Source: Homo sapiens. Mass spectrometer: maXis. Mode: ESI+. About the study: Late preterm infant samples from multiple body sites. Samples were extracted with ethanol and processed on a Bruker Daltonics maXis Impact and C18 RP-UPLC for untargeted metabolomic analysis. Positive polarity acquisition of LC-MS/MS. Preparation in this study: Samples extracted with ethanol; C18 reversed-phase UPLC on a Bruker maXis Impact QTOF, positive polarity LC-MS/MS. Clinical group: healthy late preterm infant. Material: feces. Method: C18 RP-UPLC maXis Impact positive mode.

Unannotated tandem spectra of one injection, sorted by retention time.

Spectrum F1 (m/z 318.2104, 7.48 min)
89.0259:42 105.0359:162 106.0398:73 119.0042:69 139.0529:60 145.0174:48 149.0604:244 150.0654:271 161.0674:192 163.0310:157 181.0409:249 183.0813:178 189.0479:108 205.0963:152 207.0575:407 208.0617:39 225.0673:97 227.1073:122 233.0732:267 251.0852:529 274.1859:59 275.1959:54 277.0997:302 278.1044:59 296.1981:160 296.6972:53 303.1198:60 318.2122:999

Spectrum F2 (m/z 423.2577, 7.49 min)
89.0616:12 106.9914:11 134.9865:119 152.9976:483 154.0008:16 162.9818:354 163.9848:15 171.0078:12 180.9929:999 181.9961:45 182.9975:12 199.0034:146 237.0564:40 255.0676:13 311.1301:14

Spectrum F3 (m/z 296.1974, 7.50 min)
95.0872:91 100.9925:69 105.0729:53 107.0856:90 119.0036:56 126.0472:68 135.1197:52 139.0544:67 145.0195:113 148.0581:53 161.0678:315 163.0315:264 181.0420:269 183.0813:280 189.0460:131 205.0957:279 207.0577:623 208.0592:55 225.0690:208 233.0726:303 251.0847:734 252.1689:52 274.1833:116 275.1956:114 277.1002:399 278.1050:58 294.2182:57 296.1979:999

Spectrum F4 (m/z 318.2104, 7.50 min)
105.0353:188 106.0390:123 137.0143:36 145.0189:107 148.0591:36 149.0621:316 150.0654:286 151.0691:30 161.0672:212 163.0298:166 181.0416:50 183.0800:99 189.0464:103 205.0951:138 207.0572:273 208.0589:34 225.0676:66 226.0996:29 227.1074:194 233.0737:285 249.0716:36 251.0851:353 252.0887:42 277.0985:259 295.1134:43 296.1999:120 303.1142:49 318.2116:999

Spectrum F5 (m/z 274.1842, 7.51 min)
119.0050:118 136.9325:68 137.0144:154 139.0549:212 145.0201:182 148.0598:68 161.0674:700 163.0314:481 164.9649:72 174.9510:108 181.0422:443 183.0807:381 189.0452:271 190.9653:76 192.9602:244 200.9866:81 207.0577:999 210.9717:330 225.0694:166 226.9648:107 228.9820:559 233.0743:447 246.9950:87 249.0235:100 251.0842:614 257.0499:112 267.0339:125 274.1844:701

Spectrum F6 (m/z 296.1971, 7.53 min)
95.0859:45 119.0019:119 123.1194:96 126.0444:51 139.0540:89 145.0212:155 147.1161:47 148.0594:86 161.0684:318 163.0303:470 181.0407:231 183.0812:282 189.0444:194 189.1689:51 205.0962:218 207.0575:541 225.0716:84 233.0734:442 251.0836:493 274.1828:96 275.2001:54 277.1008:448 294.2202:82 296.1978:999

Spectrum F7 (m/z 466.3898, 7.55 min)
71.0878:153 85.1037:174 87.0456:41 89.0617:999 90.0651:52 99.1161:46 107.0732:45 109.1011:48 111.1194:41 113.1348:40 121.1029:43 127.1512:48 133.0886:937 134.0917:54 135.0923:38 135.1177:37 151.0990:33 177.1151:248 183.2144:54 195.1264:46 239.1520:109 283.1809:103 284.1880:41 296.1991:34 381.3584:31 399.3345:38 427.3672:32 431.2501:43

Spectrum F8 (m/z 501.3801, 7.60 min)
274.1843:9 337.2119:6 393.2399:5 443.3380:42 444.3421:11 459.3078:6 485.3514:11 499.3167:8 499.3639:19 501.3805:999

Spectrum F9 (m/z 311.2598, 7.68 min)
81.0712:55 105.0350:436 107.0875:66 149.0613:999 311.2605:676

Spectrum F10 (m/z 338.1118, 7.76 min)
116.9881:508 159.0040:274 338.1084:999

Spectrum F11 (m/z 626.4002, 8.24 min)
89.0617:22 95.0873:24 109.1018:17 121.1047:13 133.0889:39 144.0791:40 166.0920:25 177.1125:13 180.9894:25 188.1026:21 262.9967:65 309.2815:349 310.2863:89 319.0569:23 349.1845:15 393.2210:16 437.2350:16 449.1998:23 478.9974:21 541.0153:37 542.0165:18 559.0162:21 623.0377:462 623.3925:42 623.8918:13 624.0401:121 624.4047:17 626.3999:999

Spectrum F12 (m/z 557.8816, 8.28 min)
83.0851:17 89.0611:45 95.0883:26 109.1031:30 111.1157:15 121.1040:23 133.0867:56 135.1176:25 144.0753:21 149.1321:15 153.1314:14 177.1154:43 221.1420:16 265.2529:32 305.1673:18 309.2039:16 309.2817:999 310.2856:205 311.2788:14 349.1861:30 393.2142:27 515.3314:13 551.3112:13 555.3909:65

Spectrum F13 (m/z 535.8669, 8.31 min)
81.0689:27 89.0614:46 95.0891:26 109.1013:33 121.1010:26 133.0885:67 135.1176:59 144.0796:45 149.1333:22 265.2503:45 309.2808:999 310.2856:178 349.1864:24 353.3107:23 393.2151:23 437.2339:24 497.2749:23 533.2889:37 533.3692:49

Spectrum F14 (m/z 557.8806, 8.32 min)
149.1343:67 161.1347:51 177.1135:52 309.2805:999 310.2488:57 310.2864:189 519.3083:50 555.3878:170

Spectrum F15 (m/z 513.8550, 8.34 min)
95.0862:120 121.1039:163 163.1543:120 196.0863:112 309.2792:999 310.2818:201 511.3620:649

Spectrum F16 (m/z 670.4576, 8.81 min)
99.0824:16 117.0917:44 147.1182:19 175.1294:34 186.1266:23 233.1705:20 325.2004:32 331.2115:18 365.1412:33 366.1414:17 371.2452:15 389.2541:46 447.2992:44 505.3359:19 563.3837:20 564.3820:15 621.4135:17 667.4581:27 667.5152:61 668.4594:19 668.5159:39 670.4592:999

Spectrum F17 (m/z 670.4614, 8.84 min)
115.0764:15 117.0925:13 157.1035:19 157.1277:13 175.1340:23 186.1252:15 215.1516:11 233.1780:13 278.9924:13 280.2641:11 311.2954:14 325.2018:20 331.2140:11 365.1377:24 389.2525:27 390.2511:13 407.2028:16 447.2942:42 505.3380:13 564.3796:13 621.4280:28 622.4393:14 650.6100:14 667.4716:24 667.5180:38 668.4585:22 670.4619:999

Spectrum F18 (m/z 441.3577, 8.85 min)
109.1017:67 123.1171:43 135.1172:55 137.1339:93 147.1184:51 149.1333:46 173.1310:49 285.1862:50 287.2006:51 383.3340:87 423.3261:122 425.3450:160 438.5065:518 439.3544:146 439.5086:230 441.3584:999

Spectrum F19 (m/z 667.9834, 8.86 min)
99.0814:265 117.0941:684 157.1025:303 157.1225:329 175.1362:586 186.1260:303 233.1741:242 311.2952:178 313.2002:269 325.2024:274 365.1396:424 389.2478:253 447.2941:522 448.3032:198 505.3422:319 563.3746:312 664.4712:370 665.3858:212 665.5049:999 666.4718:228

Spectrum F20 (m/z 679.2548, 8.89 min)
243.0997:11 337.0335:11 337.1073:521 338.1097:109 339.1128:17 365.0347:13 365.1376:999 366.0970:12 366.1415:264 367.1454:33 676.4536:23 677.4586:34

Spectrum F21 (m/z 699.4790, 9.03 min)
81.0720:13 117.0920:54 133.0847:30 157.1064:23 175.1348:29 184.0744:67 186.1226:25 233.1765:28 311.2966:29 313.2025:13 331.2058:17 337.1036:21 371.2401:19 389.2490:27 447.2902:50 448.2983:14 503.3221:13 505.3405:51 525.4929:15 563.3727:35 563.5085:26 621.4185:40 679.4638:24 696.4535:24 697.3301:16 697.4902:60 699.4788:999

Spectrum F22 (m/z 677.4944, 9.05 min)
79.0649:12 87.0439:39 99.0811:32 108.0859:29 115.0761:20 117.0901:54 137.1068:14 151.0759:10 157.1231:31 175.1337:43 221.1161:13 230.1021:12 243.0991:11 337.1048:517 338.1067:92 339.1086:11 365.0330:13 365.1367:999 366.1385:146 367.1445:23 674.4910:22 675.4729:31 675.9528:10

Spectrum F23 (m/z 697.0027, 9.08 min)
99.0808:357 100.0848:184 115.0751:295 117.0903:730 135.1173:205 157.1044:468 175.1339:845 186.1220:198 233.1782:328 311.2946:260 331.2125:385 337.1045:314 379.3513:246 387.2395:241 389.2545:600 429.2848:191 447.2929:633 448.2920:180 505.3430:999 524.5076:286 525.5001:460 563.3834:253 621.4174:286 679.4653:310 693.4556:699 694.4728:385 695.4674:477

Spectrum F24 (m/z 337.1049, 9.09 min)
298.3093:193 337.1040:999

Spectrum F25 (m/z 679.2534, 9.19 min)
87.0450:12 163.0750:19 243.0962:13 337.1053:465 338.1076:110 338.3436:33 339.1107:18 365.1356:999 366.1385:241 367.1413:38 677.4706:24

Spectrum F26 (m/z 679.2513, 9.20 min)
87.0467:10 133.0864:12 135.1172:14 163.0759:46 243.0996:10 282.2815:10 303.3011:20 304.3051:12 321.3123:21 322.3245:12 337.1044:516 338.1061:90 338.3411:100 339.3461:50 365.1360:999 366.1398:212 367.1443:25 677.4641:18

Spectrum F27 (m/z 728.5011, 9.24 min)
81.0309:12 99.0814:32 115.0750:13 117.0907:37 157.1061:17 157.1219:20 175.1320:31 184.0719:39 186.1224:21 233.1745:21 331.2095:18 337.1028:81 338.1067:18 371.2412:18 389.2513:41 447.2915:49 505.3326:37 563.3732:39 564.3817:13 621.4174:23 679.4617:25 680.4598:13 725.4971:94 725.8337:116 726.1646:86 726.5118:30 726.8372:18 728.4989:999

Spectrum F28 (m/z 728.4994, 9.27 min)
115.0750:19 117.0910:54 157.1040:23 175.1329:35 184.0730:50 186.1253:21 215.1425:14 233.1759:22 313.2007:26 331.2106:18 337.1054:393 338.1098:78 339.1074:19 389.2521:48 413.2700:16 447.2916:47 505.3367:47 563.3782:42 621.4202:32 622.4272:19 679.4750:28 725.4200:18 725.4997:137 725.8329:131 726.1691:120 726.5005:46 726.8454:18 728.4990:999

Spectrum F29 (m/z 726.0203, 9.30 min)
115.0750:210 117.0915:292 157.1231:135 175.1343:211 184.0726:133 186.1255:165 215.1431:95 233.1716:148 313.1979:127 331.2082:111 337.1040:999 338.1078:224 389.2510:268 409.2650:114 438.2912:149 447.2954:341 467.3099:153 467.8135:102 496.3326:134 496.8392:116 505.3372:181 525.3552:95 563.3718:189 621.4158:146 679.4599:194 723.3895:236 724.3950:141 724.4752:100

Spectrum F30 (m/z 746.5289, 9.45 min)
87.0438:103 99.0808:177 115.0748:319 117.0911:999 118.0955:105 157.1211:357 175.1329:585 184.0732:250 186.1255:276 233.1761:371 313.1986:236 331.2099:290 371.2407:158 387.2372:116 389.2499:637 429.3731:106 445.2775:148 447.2908:622 448.2979:147 503.3185:167 505.3325:540 506.3393:214 563.3743:345 621.4225:375 622.4236:182 679.4581:354 680.4579:221 737.5046:332

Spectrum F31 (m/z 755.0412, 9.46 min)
99.0826:221 108.0868:161 115.0762:243 117.0918:687 157.1026:353 157.1227:365 175.1336:491 176.1361:165 184.0724:999 186.1231:418 215.1452:140 233.1745:265 331.2105:206 337.1036:213 371.2382:139 389.2521:642 447.2925:702 448.2963:165 503.3180:185 505.3366:594 506.3335:135 563.3800:514 621.4213:619 622.4262:146 679.4558:389 680.4581:147 737.5035:240 751.5145:265

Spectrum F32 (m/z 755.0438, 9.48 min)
99.0808:213 115.0757:342 117.0910:598 157.1055:150 157.1220:284 175.1330:447 184.0746:999 186.1263:269 233.1736:372 313.1971:202 331.2073:152 337.1070:152 371.2426:160 387.2388:147 389.2542:494 445.2760:145 447.2940:622 448.3002:160 505.3380:461 506.3396:146 563.3788:428 621.4183:451 622.4268:215 679.4627:292 737.5093:243 751.5248:145 752.5263:185 753.5063:180

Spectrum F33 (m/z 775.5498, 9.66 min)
99.0812:270 108.0869:269 115.0760:598 117.0910:999 157.1041:233 157.1222:497 175.1332:767 184.0741:275 186.1240:443 233.1752:593 291.2152:182 313.1988:367 331.2087:251 371.2411:200 387.2355:202 389.2502:789 447.2935:793 448.2968:265 503.3217:246 505.3344:799 506.3374:225 561.3575:211 563.3770:747 564.3790:214 621.4161:500 622.4266:181 679.4626:554 737.5025:476

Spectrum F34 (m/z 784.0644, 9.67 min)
99.0800:240 108.0860:177 115.0763:386 117.0915:544 157.1044:378 157.1212:273 175.1341:685 184.0744:999 186.1234:377 215.1479:249 233.1781:301 244.1671:120 313.2002:185 331.2064:139 389.2500:586 447.2930:607 448.2933:144 505.3338:688 506.3370:150 561.3583:129 563.3754:464 564.3826:166 604.5314:161 621.4201:455 622.4218:178 679.4597:310 737.5052:364 738.5042:111

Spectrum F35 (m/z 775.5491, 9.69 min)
99.0813:261 108.0877:158 115.0760:548 117.0915:999 157.1061:250 157.1237:449 175.1338:917 184.0726:243 186.1250:300 215.1449:161 233.1751:475 313.1979:267 331.2082:358 371.2391:183 387.2329:267 389.2514:546 445.2758:187 447.2945:690 448.2984:173 505.3360:724 506.3404:156 561.3586:221 563.3746:561 564.3729:179 619.4066:210 621.4178:401 679.4547:380 737.5034:230

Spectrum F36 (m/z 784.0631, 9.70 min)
99.0807:185 115.0758:277 117.0902:445 157.1036:255 157.1217:301 175.1339:604 184.0739:999 186.1239:352 233.1757:335 244.1661:153 313.1985:166 331.2071:206 387.2348:210 389.2528:531 445.2787:182 447.2932:609 448.2983:173 503.3155:162 505.3339:436 506.3412:202 561.3588:200 563.3763:500 564.3817:159 621.4244:363 622.4248:190 679.4601:386 680.4634:166 737.5067:275

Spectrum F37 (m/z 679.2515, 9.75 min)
184.0728:27 337.1051:465 338.1079:75 365.0573:15 365.1364:999 366.1408:211 367.1432:38 379.2872:17 677.4657:21

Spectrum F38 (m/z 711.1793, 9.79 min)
99.0808:129 108.0863:304 117.0914:194 137.1053:105 157.1242:154 166.1257:105 175.1344:254 185.1560:69 233.1753:151 252.2681:232 264.2692:999 282.2794:120 365.1360:692 366.1414:550 367.1429:117 389.2494:86 447.2943:99 505.3347:82 506.3359:68 506.4933:72 518.4926:252 536.5071:146 563.3721:82 679.4637:74 698.5540:85 707.4890:90 708.4911:153 709.5010:131

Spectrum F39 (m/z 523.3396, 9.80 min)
235.1319:27 521.4137:39 523.3395:999

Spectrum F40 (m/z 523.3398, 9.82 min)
184.0761:31 520.4057:28 521.4199:31 523.3405:999

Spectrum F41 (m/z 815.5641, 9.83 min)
99.0803:25 115.0768:18 117.0911:50 157.1047:29 157.1211:27 175.1342:44 184.0722:34 186.1256:33 215.1461:20 233.1754:25 244.1650:16 313.1987:20 331.2116:21 337.1013:26 389.2504:55 447.2927:68 505.3333:62 506.3360:22 563.3734:52 564.3842:17 621.4206:63 622.4261:21 634.5827:27 679.4582:44 737.5055:51 738.5085:16 795.5397:24 815.5631:999

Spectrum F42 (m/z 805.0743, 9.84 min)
99.0790:186 115.0757:337 117.0910:999 157.1057:225 157.1227:343 175.1332:826 186.1246:227 233.1741:459 313.2000:213 331.2091:263 387.2374:180 389.2509:542 447.2946:933 448.2977:197 503.3215:182 505.3351:836 506.3356:172 563.3747:550 564.3824:219 621.4178:543 622.4266:233 679.4606:577 680.4632:214 737.5021:485 795.5527:290 802.8898:312 803.2225:489 803.5625:444

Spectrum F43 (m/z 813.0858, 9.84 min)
99.0818:308 115.0752:542 117.0914:999 157.1026:563 157.1219:413 175.1331:680 184.0724:282 186.1250:879 215.1447:265 233.1752:674 244.1675:232 371.2399:307 389.2520:772 447.2932:979 448.2988:317 505.3377:972 506.3382:300 561.3638:239 563.3743:884 564.3853:361 621.4163:949 622.4263:371 634.5760:365 652.5893:378 679.4594:916 680.4631:285 737.4987:516 795.5455:539

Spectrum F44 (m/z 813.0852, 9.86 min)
99.0814:274 115.0764:292 117.0917:999 157.1060:378 157.1228:416 175.1332:685 184.0728:217 186.1248:332 215.1453:229 233.1747:542 273.1846:199 313.2018:286 331.2096:262 389.2497:594 447.2909:703 448.2986:312 505.3345:585 563.3776:652 564.3834:268 621.4164:713 622.4227:202 634.5753:336 652.5873:377 679.4614:574 680.4705:207 737.5021:590 738.5054:192 795.5380:310

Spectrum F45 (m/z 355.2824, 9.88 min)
105.0320:52 355.2840:999

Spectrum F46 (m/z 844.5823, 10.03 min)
99.0810:31 115.0759:20 117.0900:44 157.1058:36 175.1325:44 186.1248:51 215.1449:24 233.1759:26 244.1679:19 313.2029:16 331.2106:24 389.2502:54 390.2544:18 447.2942:80 448.2903:17 505.3341:82 506.3327:24 563.3762:57 564.3787:23 621.4153:59 622.4205:16 679.4586:58 680.4640:35 737.5005:63 738.5181:19 795.5482:32 796.5423:14 844.5829:999

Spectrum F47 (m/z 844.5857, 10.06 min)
99.0806:23 115.0753:19 117.0910:60 157.1054:38 175.1337:39 186.1232:44 215.1424:22 233.1741:24 313.2016:17 331.2117:17 371.2378:18 389.2496:68 390.2552:17 447.2911:66 505.3339:69 506.3398:22 563.3791:66 564.3848:20 619.4019:18 621.4207:65 622.4216:23 679.4553:54 680.4650:25 737.5024:46 738.5037:21 795.5363:30 796.5519:20 844.5829:999

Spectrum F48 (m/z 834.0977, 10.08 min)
87.0450:298 99.0805:252 108.0855:180 115.0763:723 117.0912:999 157.1059:343 157.1233:600 175.1332:722 186.1238:216 233.1742:680 313.1989:226 331.2088:226 387.2332:205 389.2508:672 447.2923:806 448.2933:189 503.3166:202 505.3356:693 506.3385:187 561.3612:247 563.3789:564 619.4067:190 621.4194:725 622.4210:191 679.4589:684 680.4623:227 737.5001:575 795.5455:352

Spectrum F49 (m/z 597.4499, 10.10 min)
121.1016:28 139.1101:20 153.1290:23 165.0913:24 183.1006:23 195.1013:43 236.2394:49 252.2609:23 264.2691:185 265.2735:56 266.2593:22 277.1881:25 278.2209:21 282.2838:41 303.2283:23 311.2920:31 312.2969:42 315.1563:61 317.1724:290 317.2097:689 318.2110:137 319.2234:40 411.3632:37 497.3679:33 498.3564:20 594.5109:49 595.4636:34 597.4512:999

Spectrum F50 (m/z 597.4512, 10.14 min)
81.0723:18 97.1006:14 109.1016:14 133.1017:15 135.1184:18 139.1141:14 149.0940:11 149.1343:23 151.1120:14 167.1089:12 195.0987:35 236.2368:12 247.2421:22 248.2484:16 264.2698:60 265.2522:23 266.2549:20 282.2779:13 311.2952:20 312.2968:18 317.1712:155 317.2082:46 319.2298:15 411.3629:999 412.3659:231 413.3695:31 594.5231:11 597.4481:86

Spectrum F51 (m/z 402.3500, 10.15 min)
105.0333:32 107.0497:25 108.0580:38 109.0639:53 121.0647:26 123.0442:49 135.0803:21 136.0527:331 137.0601:999 138.0669:507 139.0692:23 149.0596:56 149.0949:25 150.0689:131 151.0732:50 163.0755:160 164.0790:59 177.0919:767 178.0948:73 191.1079:69 192.1147:41 276.2072:26 399.3138:69 400.3142:123 402.3486:428
